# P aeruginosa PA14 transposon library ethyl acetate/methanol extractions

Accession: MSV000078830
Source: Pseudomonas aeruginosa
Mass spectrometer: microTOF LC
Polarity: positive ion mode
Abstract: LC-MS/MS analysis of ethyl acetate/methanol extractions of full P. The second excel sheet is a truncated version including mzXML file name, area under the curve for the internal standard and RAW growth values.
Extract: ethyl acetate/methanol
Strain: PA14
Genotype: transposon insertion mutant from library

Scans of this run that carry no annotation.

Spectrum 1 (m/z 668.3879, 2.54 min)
'229.157': 100
'212.105': 37
'440.253': 32
'230.160': 16
'184.110': 15
'343.201': 8
'201.123': 8
'441.256': 7
'167.084': 6
'213.106': 6
'326.175': 5
'309.149': 5
'195.079': 4

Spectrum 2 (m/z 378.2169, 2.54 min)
'229.157': 100
'167.082': 91
'212.105': 84
'70.068': 49
'201.123': 45
'309.148': 44
'86.099': 33
'184.116': 31
'203.062': 22
'316.158': 21
'157.063': 20
'139.081': 18
'310.149': 17
'175.071': 17
'270.150': 17
'141.103': 15
'115.083': 15
'195.076': 15
'300.123': 15
'150.057': 15
'239.141': 13
'267.130': 13
'227.107': 13
'173.131': 12
'177.078': 12
'247.129': 12
'216.093': 11
'234.233': 11
'183.126': 11
'125.076': 11
'248.139': 11
'263.141': 11
'136.071': 10
'198.136': 10
'112.038': 10
'178.053': 10

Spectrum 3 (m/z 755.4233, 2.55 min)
'229.156': 100
'212.104': 68
'440.252': 63
'441.255': 13
'184.110': 10
'309.149': 10
'413.203': 8
'230.160': 8
'343.198': 8
'86.098': 7
'167.083': 7
'326.180': 6
'527.248': 6
'213.103': 5
'195.077': 4
'316.153': 4

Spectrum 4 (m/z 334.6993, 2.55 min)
'201.125': 100
'167.083': 44
'229.155': 37
'156.102': 36
'212.103': 36
'70.067': 29
'195.077': 25
'141.105': 19
'184.109': 15
'202.125': 12
'183.146': 12
'239.147': 11
'309.147': 11
'87.100': 9
'125.073': 8
'139.086': 8
'88.038': 8
'326.173': 8
'214.102': 7
'122.062': 7
'98.024': 6
'230.148': 6
'157.137': 5
'235.884': 5
'166.094': 5
'96.082': 5
'86.096': 5
'137.074': 4
'264.154': 4

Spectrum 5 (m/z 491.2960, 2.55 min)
'229.157': 100
'227.176': 37
'217.136': 36
'344.185': 34
'245.126': 29
'255.175': 29
'199.110': 28
'263.145': 26
'136.076': 24
'70.063': 23
'230.163': 23
'234.133': 23
'86.097': 22
'235.144': 19
'213.133': 17
'201.128': 16
'212.133': 16
'227.105': 14
'183.116': 14
'137.082': 13
'389.769': 12
'216.123': 12
'293.792': 11
'114.090': 11
'376.167': 11
'283.205': 10
'126.065': 10
'244.169': 10
'293.159': 10
'191.156': 10
'211.146': 10
'184.110': 9
'346.162': 9
'153.067': 9
'233.137': 9
'248.158': 9

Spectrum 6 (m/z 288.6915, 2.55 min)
'110.074': 100
'178.136': 78
'223.158': 47
'116.068': 21
'251.153': 20
'206.129': 19
'207.141': 17
'70.068': 15
'179.143': 14
'224.159': 14
'91.058': 9
'93.051': 9
'95.066': 9
'107.069': 8
'94.037': 7
'148.031': 7
'169.112': 7
'190.132': 7
'217.153': 7
'238.023': 7
'125.109': 7
'168.135': 7
'84.087': 6
'225.153': 6
'159.071': 6
'201.126': 6
'243.164': 5
'138.069': 5
'160.073': 5
'253.155': 5
'194.013': 5
'110.955': 5
'145.052': 5
'257.176': 5

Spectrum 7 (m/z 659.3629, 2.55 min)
'245.118': 100
'229.156': 22
'217.138': 20
'268.168': 14
'344.177': 14
'489.237': 13
'657.333': 12
'392.182': 11
'169.102': 10
'246.110': 10
'70.068': 9
'197.133': 8
'183.148': 7
'227.098': 7
'491.238': 7
'310.218': 6
'361.193': 6
'557.300': 6
'167.087': 6
'143.117': 6
'263.150': 6
'459.219': 6
'205.096': 6
'493.253': 5
'115.088': 5
'211.146': 5
'223.143': 5
'296.165': 5
'388.252': 5
'300.196': 5
'374.185': 5
'393.195': 5
'116.075': 5
'360.195': 5
'212.106': 5
'428.254': 4

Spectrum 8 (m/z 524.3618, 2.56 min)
'169.135': 100
'197.130': 72
'185.166': 26
'310.215': 23
'312.195': 23
'213.162': 22
'116.072': 14
'326.214': 14
'215.140': 14
'198.133': 12
'211.144': 9
'229.156': 8
'170.138': 8
'183.143': 5
'86.096': 4
'313.194': 4
'186.168': 4
'413.234': 4
'466.737': 4

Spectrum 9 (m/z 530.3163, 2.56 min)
'229.155': 100
'155.084': 51
'217.138': 29
'263.138': 23
'245.130': 22
'215.141': 17
'70.064': 17
'302.152': 17
'201.131': 15
'274.150': 13
'284.123': 13
'383.228': 13
'230.156': 12
'127.091': 12
'193.117': 11
'316.160': 11
'360.195': 11
'240.172': 10
'169.090': 9
'272.138': 9
'173.129': 9
'121.086': 9
'237.132': 9
'203.083': 8
'86.097': 8
'151.118': 8
'181.139': 8
'341.706': 8
'252.131': 8
'143.117': 7
'212.101': 7
'227.118': 7
'261.147': 7
'472.718': 7
'202.131': 7
'287.177': 7

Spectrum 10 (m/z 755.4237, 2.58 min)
'229.155': 100
'440.249': 54
'212.105': 51
'441.249': 24
'244.131': 10
'413.208': 8
'423.234': 8
'343.197': 7
'301.148': 7
'230.162': 7
'213.102': 6
'354.164': 6
'344.177': 6
'499.250': 5
'309.150': 5
'195.075': 5
'482.218': 5
'86.097': 5
'167.087': 5
'527.250': 5
'511.230': 4
'414.194': 4

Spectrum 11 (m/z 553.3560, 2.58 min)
'326.208': 100
'229.155': 86
'200.140': 24
'327.210': 20
'195.114': 8
'230.159': 8
'228.134': 5
'183.115': 5

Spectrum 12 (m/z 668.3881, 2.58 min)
'229.156': 100
'212.106': 46
'440.249': 42
'184.111': 15
'230.161': 15
'201.124': 13
'441.250': 12
'167.084': 10
'195.075': 10
'309.149': 10
'239.145': 9
'211.145': 8
'245.110': 8
'408.215': 7
'213.101': 7
'327.181': 7
'264.135': 7
'343.195': 7
'214.103': 6
'377.220': 6
'86.097': 5
'215.146': 5
'292.128': 5
'442.250': 5
'280.161': 5
'424.235': 5
'157.059': 5
'199.074': 5
'183.134': 5
'323.227': 5
'351.196': 5
'456.287': 5
'310.145': 5
'661.864': 5
'230.085': 4
'376.716': 4

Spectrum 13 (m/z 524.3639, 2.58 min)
'169.135': 100
'197.129': 93
'213.160': 48
'185.167': 32
'310.212': 26
'312.193': 22
'198.130': 17
'215.144': 17
'116.073': 12
'229.154': 10
'86.097': 8
'296.199': 7
'170.140': 7
'211.145': 6
'214.162': 5
'171.140': 5
'186.170': 4
'326.209': 4

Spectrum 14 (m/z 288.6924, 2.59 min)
'110.073': 100
'178.134': 81
'223.154': 55
'116.071': 17
'95.062': 17
'251.150': 13
'179.138': 12
'70.068': 10
'206.130': 8
'141.095': 7
'172.988': 7
'138.065': 6
'164.118': 6
'285.170': 5
'222.151': 5
'83.061': 5
'125.109': 5
'111.066': 5
'136.061': 4
'150.116': 4
'170.091': 4
'206.055': 4
'243.143': 4
'121.071': 4
'96.063': 4
'190.134': 4

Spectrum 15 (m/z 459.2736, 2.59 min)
'263.140': 100
'360.193': 79
'264.145': 29
'169.133': 26
'197.128': 20
'166.091': 16
'195.112': 15
'196.113': 14
'364.218': 13
'213.113': 13
'361.199': 12
'223.152': 11
'229.158': 11
'359.655': 10
'157.127': 9
'251.146': 9
'220.168': 9
'280.037': 9
'406.221': 9
'326.144': 9
'116.067': 7
'141.103': 7
'384.675': 7
'393.248': 7
'98.066': 7
'230.191': 7
'239.110': 6
'246.124': 6
'272.063': 6
'279.142': 6
'379.219': 6
'155.116': 6
'170.141': 6
'211.164': 6
'351.136': 6
'181.138': 6

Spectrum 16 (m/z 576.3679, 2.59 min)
'223.157': 100
'211.145': 93
'251.153': 63
'326.208': 51
'183.149': 40
'110.072': 30
'178.134': 21
'229.155': 17
'212.142': 14
'224.160': 14
'252.152': 13
'461.284': 10
'235.110': 9
'116.074': 8
'70.068': 8
'86.097': 8
'462.229': 7
'213.085': 6
'138.065': 6
'230.162': 5
'215.136': 5
'434.295': 5
'327.210': 5
'433.290': 5
'302.137': 5
'95.060': 5
'324.222': 4
'206.132': 4
'244.162': 4
'182.160': 4

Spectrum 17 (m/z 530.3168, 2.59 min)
'229.155': 100
'155.082': 37
'217.139': 17
'215.141': 16
'286.179': 15
'230.161': 12
'127.087': 11
'284.141': 11
'70.066': 11
'245.126': 9
'202.121': 9
'201.121': 9
'216.147': 7
'329.224': 7
'86.097': 7
'131.059': 6
'302.164': 6
'399.209': 6
'183.151': 5
'233.118': 5
'285.138': 5
'376.216': 5
'231.179': 5
'248.115': 5
'110.077': 4
'172.100': 4
'214.157': 4

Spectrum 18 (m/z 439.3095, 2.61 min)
'211.146': 100
'183.150': 91
'229.156': 24
'326.212': 17
'212.147': 10
'70.068': 8
'116.073': 7
'324.226': 7
'86.099': 7
'184.151': 6

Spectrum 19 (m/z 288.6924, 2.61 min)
'223.156': 100
'110.073': 91
'178.134': 79
'251.156': 28
'116.072': 23
'224.157': 16
'206.132': 12
'70.068': 12
'111.074': 11
'179.140': 10
'151.126': 9
'95.063': 8
'86.095': 7
'93.049': 6
'161.108': 6
'229.148': 6
'225.162': 5
'234.120': 5
'193.134': 5
'183.151': 4
'166.092': 4

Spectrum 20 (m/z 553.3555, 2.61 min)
'326.209': 100
'229.156': 89
'200.140': 28
'327.213': 16
'230.156': 10
'228.136': 9
'183.114': 5
'195.118': 4

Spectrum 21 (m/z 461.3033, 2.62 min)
'263.139': 100
'360.192': 26
'169.133': 20
'364.217': 16
'264.144': 15
'98.060': 10
'126.059': 9
'361.196': 9
'170.141': 9
'197.137': 8
'369.844': 8
'251.137': 8
'229.148': 8
'167.071': 7
'362.138': 7
'450.019': 7
'352.679': 6
'248.112': 6
'325.213': 6
'380.051': 6
'72.083': 6
'141.141': 5
'295.104': 5
'267.165': 5
'346.209': 5
'389.164': 5
'147.070': 5
'245.106': 5
'459.261': 5
'124.063': 5
'237.089': 5
'318.194': 5
'120.077': 4
'205.117': 4
'226.110': 4
'330.209': 4

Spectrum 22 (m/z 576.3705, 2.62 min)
'223.155': 100
'211.146': 78
'251.151': 68
'183.149': 65
'326.209': 38
'229.155': 26
'110.073': 25
'178.133': 18
'327.210': 12
'461.292': 12
'224.154': 10
'116.071': 9
'184.153': 9
'252.151': 9
'324.232': 8
'138.065': 7
'348.201': 6
'206.133': 5
'433.292': 5
'212.147': 5
'330.182': 5
'230.147': 4

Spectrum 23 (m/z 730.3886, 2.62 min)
'244.167': 100
'217.134': 31
'340.133': 21
'226.155': 19
'488.286': 13
'245.165': 9
'147.113': 9
'391.229': 7
'489.285': 5
'459.202': 5
'129.102': 4
'167.084': 4

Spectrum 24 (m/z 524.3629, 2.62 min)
'197.128': 100
'169.133': 96
'185.161': 46
'229.155': 24
'245.123': 24
'215.138': 23
'213.128': 20
'186.165': 19
'198.131': 16
'116.072': 16
'120.082': 16
'379.232': 16
'183.151': 16
'230.114': 15
'296.156': 15
'86.097': 13
'212.114': 13
'260.138': 12
'367.175': 11
'101.074': 11
'389.177': 11
'100.071': 10
'234.125': 10
'298.156': 10
'233.142': 10
'209.098': 10
'184.066': 9
'195.115': 9
'201.126': 9
'216.102': 9
'396.123': 9
'170.136': 9
'211.144': 9
'263.133': 9
'337.219': 9
'217.128': 9

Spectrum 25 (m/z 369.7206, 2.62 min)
'152.084': 100
'236.107': 66
'110.074': 60
'251.150': 48
'116.074': 42
'223.155': 38
'254.115': 37
'70.070': 22
'167.087': 21
'120.080': 20
'218.122': 19
'294.157': 19
'166.098': 19
'293.162': 17
'228.133': 16
'118.109': 16
'147.047': 14
'156.126': 14
'232.159': 14
'349.187': 13
'179.111': 12
'255.115': 12
'221.087': 12
'244.157': 12
'71.074': 12
'188.113': 12
'217.132': 12
'134.076': 11
'232.072': 11
'99.047': 11
'111.069': 11
'128.071': 11
'163.082': 11
'219.151': 11
'224.158': 11
'247.085': 11

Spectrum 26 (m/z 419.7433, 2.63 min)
'217.131': 100
'155.082': 71
'230.112': 63
'337.222': 59
'183.150': 50
'245.137': 41
'213.089': 33
'252.135': 32
'240.172': 22
'156.086': 20
'231.115': 19
'229.090': 16
'86.099': 16
'258.137': 16
'342.181': 14
'371.206': 14
'366.207': 14
'309.690': 13
'127.091': 13
'399.193': 13
'138.128': 12
'70.064': 11
'400.202': 11
'180.093': 11
'211.145': 11
'368.681': 10
'72.072': 9
'158.099': 9
'242.131': 9
'286.194': 9
'365.212': 9
'265.138': 8
'302.152': 8
'121.082': 8
'218.134': 8
'326.179': 8

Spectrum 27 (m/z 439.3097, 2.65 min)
'183.152': 100
'211.147': 92
'229.156': 30
'212.149': 14
'326.209': 12
'70.068': 12
'116.072': 10
'86.098': 7
'324.229': 5
'184.158': 4

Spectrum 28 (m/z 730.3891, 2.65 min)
'244.168': 100
'217.134': 28
'340.133': 21
'488.294': 12
'226.157': 11
'245.166': 7
'391.231': 7
'459.211': 7
'147.113': 7
'167.082': 5
'243.085': 5

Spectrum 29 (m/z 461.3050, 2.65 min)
'263.143': 100
'360.192': 63
'169.138': 45
'361.199': 26
'197.133': 19
'98.064': 12
'215.138': 12
'223.158': 12
'364.222': 12
'264.141': 12
'229.152': 10
'338.156': 9
'373.174': 8
'251.148': 8
'155.029': 8
'200.133': 8
'236.141': 8
'302.165': 8
'70.072': 7
'287.068': 7
'295.181': 7
'203.117': 7
'317.024': 7
'320.084': 7
'380.176': 7
'195.124': 7
'213.151': 7
'300.141': 7
'339.118': 7
'124.085': 6
'218.140': 6
'244.129': 6
'252.161': 6
'355.125': 6
'392.138': 6
'74.066': 6

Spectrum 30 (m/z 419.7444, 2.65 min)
'155.082': 100
'230.116': 70
'337.223': 68
'245.128': 46
'217.137': 38
'252.135': 35
'183.151': 33
'240.170': 28
'284.129': 24
'399.209': 23
'127.093': 20
'213.088': 17
'231.121': 16
'156.084': 13
'289.005': 13
'179.102': 12
'257.133': 12
'310.128': 11
'195.115': 10
'293.137': 10
'86.100': 10
'171.082': 10
'321.191': 10
'342.224': 10
'274.132': 9
'260.138': 9
'110.070': 9
'120.085': 9
'228.098': 9
'277.176': 9
'302.143': 9
'128.092': 8
'232.091': 8
'300.152': 8
'138.128': 8
'168.119': 8

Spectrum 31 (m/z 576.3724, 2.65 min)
'223.156': 100
'211.144': 87
'251.153': 75
'183.149': 33
'326.209': 27
'110.074': 17
'178.134': 16
'229.153': 14
'224.160': 10
'252.154': 8
'212.148': 8
'116.072': 7
'461.281': 5
'184.150': 5
'179.136': 4

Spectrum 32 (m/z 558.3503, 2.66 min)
'263.141': 100
'360.193': 87
'361.198': 15
'264.143': 14
'171.150': 10
'199.144': 8
'195.114': 8

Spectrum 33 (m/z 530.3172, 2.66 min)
'229.156': 100
'383.230': 50
'217.133': 28
'155.082': 23
'127.089': 18
'230.155': 17
'286.178': 17
'245.133': 14
'120.085': 11
'183.147': 11
'70.068': 10
'218.138': 10
'274.156': 9
'302.153': 8
'215.138': 7
'284.141': 7
'156.085': 7
'337.219': 7
'316.173': 6
'263.138': 5
'169.137': 5
'240.170': 4
'365.202': 4
'513.256': 4

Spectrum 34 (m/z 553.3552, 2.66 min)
'326.208': 100
'229.155': 85
'200.139': 26
'327.210': 21
'263.139': 16
'230.160': 16
'155.116': 13
'360.195': 9
'325.185': 9
'328.223': 7
'183.151': 6
'344.174': 6
'195.112': 5
'199.139': 5
'213.123': 5
'70.066': 5

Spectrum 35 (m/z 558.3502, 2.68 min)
'263.142': 100
'360.194': 81
'361.196': 20
'264.143': 11
'171.152': 8
'199.144': 6
'195.115': 5

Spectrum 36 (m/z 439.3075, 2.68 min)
'183.150': 100
'211.145': 89
'229.155': 36
'326.207': 20
'184.155': 11
'86.099': 10
'116.071': 9
'212.150': 6
'324.226': 5
'70.067': 5
'167.151': 5
'230.156': 5
'255.172': 4

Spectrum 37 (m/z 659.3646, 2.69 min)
'344.181': 100
'227.103': 33
'229.119': 23
'141.102': 22
'169.099': 21
'199.110': 17
'345.183': 14
'316.170': 11
'491.250': 10
'245.124': 8
'326.178': 7
'492.256': 6
'413.222': 6
'374.173': 5
'360.192': 5
'247.131': 5
'298.156': 5
'288.173': 5
'317.169': 5
'542.264': 5
'217.136': 5
'268.168': 4

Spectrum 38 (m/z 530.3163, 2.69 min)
'229.156': 100
'155.082': 35
'230.156': 20
'127.086': 17
'383.230': 15
'245.130': 14
'217.130': 10
'286.171': 8
'302.153': 8
'183.150': 7
'70.069': 7
'128.090': 6
'116.074': 6
'120.083': 6
'384.246': 5
'269.149': 4
'284.147': 4

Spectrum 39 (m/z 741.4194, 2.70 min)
'230.115': 100
'512.286': 42
'484.295': 33
'252.137': 21
'485.294': 20
'337.228': 20
'183.151': 19
'365.220': 15
'268.168': 14
'155.082': 13
'594.344': 13
'246.135': 12
'513.286': 12
'497.260': 11
'302.155': 11
'245.127': 11
'70.059': 10
'377.174': 10
'227.107': 10
'211.149': 9
'360.189': 9
'213.095': 8
'228.127': 7
'357.230': 7
'107.055': 7
'241.170': 7
'156.078': 7
'233.154': 7
'358.158': 7
'338.230': 6
'392.882': 6
'189.142': 6
'120.084': 6
'185.088': 6
'353.170': 6
'368.167': 6

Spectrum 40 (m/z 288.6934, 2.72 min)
'110.074': 100
'223.155': 88
'178.135': 68
'116.072': 30
'251.153': 24
'70.067': 18
'224.159': 16
'111.077': 15
'93.046': 12
'95.062': 10
'83.062': 10
'179.142': 9
'206.127': 7
'161.111': 7
'117.079': 6
'86.098': 5
'193.130': 5
'252.156': 5
'98.060': 5
